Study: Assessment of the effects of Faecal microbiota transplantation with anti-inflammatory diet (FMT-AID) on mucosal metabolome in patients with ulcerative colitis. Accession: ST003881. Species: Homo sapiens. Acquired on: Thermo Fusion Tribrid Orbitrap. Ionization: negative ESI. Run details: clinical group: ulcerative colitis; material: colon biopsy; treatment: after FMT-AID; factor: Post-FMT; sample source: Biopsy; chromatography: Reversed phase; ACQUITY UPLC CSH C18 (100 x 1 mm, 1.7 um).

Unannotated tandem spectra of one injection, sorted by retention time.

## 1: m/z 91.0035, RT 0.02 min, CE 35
51.8450:93 53.2119:99 54.4802:92 63.9607:99 67.3099:88 69.5051:91 85.6361:100 86.0869:95

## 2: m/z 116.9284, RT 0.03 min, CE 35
73.0290:4 99.9252:100 116.9279:90

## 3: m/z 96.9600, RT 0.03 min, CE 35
78.9586:21 79.9569:38 96.9595:100

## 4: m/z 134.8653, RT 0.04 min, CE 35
51.0019:1 89.0238:2 92.0247:7 134.8647:100

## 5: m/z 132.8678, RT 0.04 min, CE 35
53.9492:2 78.9583:2 82.9182:2 90.0757:1 96.9689:3 100.9329:2 115.9202:7 132.8672:100

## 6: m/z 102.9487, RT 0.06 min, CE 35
53.0997:76 53.1538:82 53.5482:95 55.2727:97 59.3936:96 62.8996:98 66.6954:87 68.2023:100 74.3174:96 81.3747:85 87.6269:96 91.5818:89 94.1177:82

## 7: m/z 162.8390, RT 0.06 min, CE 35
69.0125:2 74.9535:2 133.1692:2 145.8900:5 162.8384:100

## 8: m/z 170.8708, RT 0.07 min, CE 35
102.9562:3 125.8725:5 126.8804:100

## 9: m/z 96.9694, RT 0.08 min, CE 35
78.9585:54 79.9568:100

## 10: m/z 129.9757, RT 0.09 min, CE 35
58.9303:9 61.9879:100 63.9189:8 71.0109:9 83.9805:8 86.8826:10 86.9776:9 88.0398:32

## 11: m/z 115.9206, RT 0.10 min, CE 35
57.9429:15 62.9906:15 80.0166:15 94.8926:16 95.0331:14 98.0241:37 99.9252:100 115.9202:77

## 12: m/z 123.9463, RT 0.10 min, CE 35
87.9247:100 97.0891:24 110.9195:19 123.9460:63

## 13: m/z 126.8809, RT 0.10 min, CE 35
52.7234:80 54.6928:87 60.2377:91 68.0242:89 72.3493:79 81.2599:100 90.2217:88

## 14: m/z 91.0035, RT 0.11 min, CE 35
50.4298:96 53.9791:77 58.7617:100 61.3415:76 63.0989:72 63.4430:74 66.6372:77 67.6285:88 70.4326:83 87.8701:83

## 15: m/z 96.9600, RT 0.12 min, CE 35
78.9585:21 79.9568:36 96.9596:100

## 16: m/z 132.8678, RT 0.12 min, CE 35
62.0901:2 100.9328:5 115.9202:9 132.8672:100

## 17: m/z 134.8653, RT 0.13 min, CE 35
89.0237:2 92.0248:8 134.8646:100

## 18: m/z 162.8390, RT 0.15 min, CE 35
53.0070:2 60.9555:2 98.1368:2 143.1563:2 145.8899:2 162.8383:100

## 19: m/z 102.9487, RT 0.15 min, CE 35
56.0077:84 64.0157:81 75.0081:96 86.0310:92 95.0433:100 98.9259:95

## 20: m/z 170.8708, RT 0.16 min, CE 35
102.9560:4 125.8724:6 126.8804:100

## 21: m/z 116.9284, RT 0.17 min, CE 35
73.0290:3 99.9252:100 116.9279:99

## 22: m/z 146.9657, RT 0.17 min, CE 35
61.9879:100 102.9483:14 109.5588:3 126.4425:2 146.9652:5

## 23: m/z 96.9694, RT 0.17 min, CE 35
78.9586:54 79.9569:100

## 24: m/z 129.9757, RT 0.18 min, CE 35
61.9879:100 88.0398:22 106.1103:7

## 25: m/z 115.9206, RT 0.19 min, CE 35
59.0749:18 98.0241:44 99.9252:83 115.9201:100

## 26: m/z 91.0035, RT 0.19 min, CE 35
50.3403:80 54.3774:90 54.7088:84 54.8782:80 58.5649:74 62.4023:88 62.5802:73 62.9022:87 63.6819:80 64.7706:84 66.2452:86 66.4026:79 72.9926:100

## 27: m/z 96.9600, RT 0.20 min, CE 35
78.9585:21 79.9568:36 96.9595:100

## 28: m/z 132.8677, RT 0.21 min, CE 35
61.9246:2 78.9584:2 86.1082:2 100.9329:3 115.0034:2 115.9199:7 132.8672:100

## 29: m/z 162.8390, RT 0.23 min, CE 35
59.0379:2 64.9368:2 65.0337:2 69.9668:2 71.0476:2 95.9569:2 145.8899:4 162.8383:100

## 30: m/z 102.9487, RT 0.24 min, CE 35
52.4080:82 58.4743:85 58.7792:98 63.3059:90 67.6362:93 73.2505:93 80.1121:88 82.3652:96 82.8199:98 84.5132:93 87.2771:84 97.2976:100
